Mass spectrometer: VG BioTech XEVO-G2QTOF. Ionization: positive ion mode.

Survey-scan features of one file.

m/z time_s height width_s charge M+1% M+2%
493.842 716 4.3e2 3 2 43 -
526.829 717 5.6e2 6 - - -
515.854 717 3.4e2 5 - - -
482.303 717 2.2e2 4 - - -
254.150 717 1.8e2 7 - - -
548.333 717 6.4e2 6 2 60 -
607.288 717 2.8e2 6 - - -
242.286 717 2.2e2 4 - - -
608.291 717 2.1e2 5 - - -
816.644 717 1.4e2 8 - - -
526.318 718 8.0e2 9 2 51 -
881.588 718 7.4e2 10 - - -
969.645 718 5.3e2 11 1 73 -
926.625 718 5.1e2 8 1 40 -
794.551 718 2.8e2 6 - - -
505.304 718 2.3e2 4 2 84 -
365.174 718 2.1e2 5 - - -
883.594 718 1.9e2 11 - - -
236.968 718 1.7e2 7 - - -
351.200 718 1.6e2 4 - - -
121.063 718 2.6e2 10 - - -
200.164 718 2.2e2 6 - - -
516.355 718 1.9e2 5 - - -
143.124 718 1.7e2 7 - - -
527.825 718 1.6e2 7 - - -
1013.704 718 1.3e2 6 - - -
793.538 719 8.1e2 10 1 26 -
349.182 719 4.4e2 7 - - -
1013.682 719 3.1e2 11 1 73 -
482.291 719 2.9e2 4 - - -
838.598 719 2.7e2 10 - - -
881.627 719 2.4e2 9 - - -
136.021 719 2.2e2 5 - - -
367.180 719 1.8e2 7 - - -
884.614 719 1.5e2 8 - - -
809.537 719 1.5e2 12 - - -
149.025 719 1.5e2 13 - - -
375.217 719 1.4e2 6 - - -
882.597 721 4.6e2 8 - - -
838.562 721 4.0e2 6 - - -
138.092 721 2.0e2 4 - - -
541.214 721 1.7e2 7 - - -
413.161 721 1.3e2 7 - - -
661.464 722 7.2e2 6 1 61 -
573.414 722 5.4e2 11 - - -
353.212 722 2.8e2 10 - - -
793.517 722 2.4e2 7 - - -
684.552 722 2.3e2 5 1 42 -
596.507 722 2.3e2 5 - - -
772.624 722 2.0e2 7 - - -
242.281 722 1.9e2 8 - - -
112.019 722 1.9e2 4 - - -
409.180 722 1.3e2 11 - - -
621.274 722 1.3e2 9 - - -
617.441 722 6.8e2 7 - - -
112.088 722 2.7e2 6 - - -
235.179 722 2.4e2 6 - - -
684.571 722 2.0e2 6 - - -
537.869 722 1.8e2 13 - - -
425.157 722 1.8e2 7 - - -
202.181 722 1.8e2 6 - - -
100.074 722 1.7e2 9 - - -
707.487 722 1.6e2 3 - - -
921.735 722 1.4e2 5 - - -
429.243 722 1.3e2 7 - - -
661.476 723 4.1e2 6 - - -
121.063 723 3.3e2 20 - - -
794.564 723 2.9e2 6 - - -
853.572 723 2.6e2 6 - - -
493.850 723 1.8e2 3 - - -
706.514 723 1.4e2 6 - - -
385.198 723 1.4e2 6 - - -
170.101 723 1.3e2 9 - - -
543.239 723 1.2e2 8 - - -
505.293 723 1.2e2 3 - - -
529.389 723 5.3e2 5 - - -
191.958 723 2.0e2 11 - - -
251.190 723 1.6e2 5 - - -
707.502 723 1.2e2 7 - - -
399.193 724 2.9e2 4 - - -
618.438 724 2.3e2 9 - - -
187.127 724 2.1e2 9 - - -
839.573 724 1.3e2 9 - - -
277.105 724 1.2e2 7 - - -
289.141 725 6.8e2 55 - - -
236.964 725 2.7e2 4 - - -
284.333 725 2.0e2 7 - - -
354.406 725 4.6e2 3 1 33 -
441.333 725 3.1e2 7 - - -
158.117 725 3.1e2 16 - - -
347.186 725 2.1e2 13 - - -
142.097 725 1.7e2 4 - - -
529.370 725 1.6e2 4 - - -
102.092 725 1.5e2 6 - - -
365.175 726 3.0e2 8 - - -
429.003 726 1.4e2 4 - - -
427.378 726 4.1e2 4 - - -
236.141 726 2.3e2 12 - - -
466.331 726 1.8e2 9 - - -
352.195 726 1.6e2 10 - - -
425.163 726 1.4e2 6 - - -
247.112 726 1.4e2 8 - - -
363.161 727 2.1e2 9 - - -
86.079 727 1.4e2 20 - - -
607.303 729 3.1e2 5 - - -
251.185 729 1.8e2 4 - - -
466.340 730 4.7e2 3 - - -
254.153 730 2.9e2 22 - - -
242.279 730 1.7e2 6 - - -
365.164 730 1.4e2 5 - - -
189.961 730 1.3e2 13 - - -
354.413 730 4.5e2 6 - - -
429.239 730 2.4e2 10 - - -
236.144 730 2.3e2 5 - - -
200.130 730 1.3e2 13 - - -
589.409 730 1.3e2 16 - - -
607.288 731 3.1e2 3 - - -
275.130 731 2.4e2 16 - - -
919.727 731 1.5e2 11 - - -
235.185 731 2.0e2 7 - - -
202.178 731 2.0e2 11 - - -
184.130 731 1.8e2 8 - - -
367.191 732 2.8e2 9 - - -
677.468 732 1.8e2 7 - - -
331.147 732 1.2e2 6 - - -
198.149 732 1.5e2 10 - - -
338.345 733 1.8e2 4 - - -
143.121 734 2.0e2 6 - - -
351.194 734 4.2e2 6 - - -
231.103 734 3.2e2 9 - - -
525.210 734 2.0e2 5 - - -
331.158 734 1.5e2 6 - - -
349.179 735 4.0e2 13 - - -
121.067 735 2.2e2 9 - - -
170.097 735 1.6e2 7 - - -
369.202 735 1.5e2 13 - - -
354.415 735 3.4e2 6 - - -
182.189 735 1.9e2 9 - - -
207.163 735 1.9e2 9 - - -
242.286 737 2.5e2 4 - - -
365.161 737 2.2e2 5 - - -
919.703 737 1.7e2 7 - - -
284.329 737 1.5e2 9 - - -
129.066 737 1.3e2 8 - - -
290.150 738 1.7e2 4 - - -
135.080 738 1.4e2 15 - - -
226.183 739 4.1e2 3 - - -
391.280 739 2.0e2 9 - - -
354.404 739 3.5e2 4 - - -
381.156 739 1.3e2 6 - - -
234.965 740 4.8e2 19 - - -
111.020 740 2.0e2 13 - - -
383.184 740 1.9e2 10 - - -
102.073 740 1.3e2 3 - - -
351.188 740 2.3e2 6 - - -
363.153 740 2.3e2 13 - - -
158.118 740 2.2e2 5 - - -
251.184 741 2.1e2 2 - - -
507.215 741 1.5e2 2 - - -
146.980 741 3.8e2 8 - - -
607.278 741 1.8e2 13 - - -
338.338 741 1.7e2 3 - - -
273.114 741 1.5e2 5 - - -
385.198 741 1.3e2 2 - - -
527.236 741 1.3e2 3 - - -
355.414 741 1.2e2 4 - - -
240.163 742 2.6e2 8 - - -
200.165 742 2.1e2 4 - - -
365.167 743 3.3e2 13 - - -
158.115 743 2.4e2 5 - - -
189.965 743 1.5e2 7 - - -
121.066 743 2.5e2 5 - - -
170.097 743 2.0e2 7 - - -
337.209 743 1.4e2 6 - - -
234.961 745 4.3e2 16 - - -
182.187 745 1.8e2 7 - - -
919.713 746 2.2e2 9 - - -
349.176 746 4.3e2 10 - - -
354.411 746 4.3e2 10 - - -
231.097 746 2.8e2 13 - - -
207.158 746 2.4e2 6 - - -
347.188 746 2.0e2 10 - - -
338.336 746 1.7e2 6 - - -
441.257 746 1.5e2 5 - - -
705.126 746 1.3e2 5 - - -
275.127 747 1.7e2 6 - - -
142.098 747 1.6e2 12 - - -
537.170 747 3.1e2 4 - - -
353.210 747 2.4e2 8 - - -
809.550 747 1.4e2 6 - - -
335.192 748 4.4e2 9 - - -
536.161 748 4.3e2 8 - - -
187.121 748 2.2e2 4 - - -
236.966 749 3.1e2 8 - - -
569.365 749 2.8e2 9 - - -
235.135 749 1.6e2 3 - - -
191.958 749 1.4e2 18 - - -
240.157 750 3.0e2 14 - - -
337.217 750 1.5e2 7 - - -
317.135 750 1.4e2 20 - - -
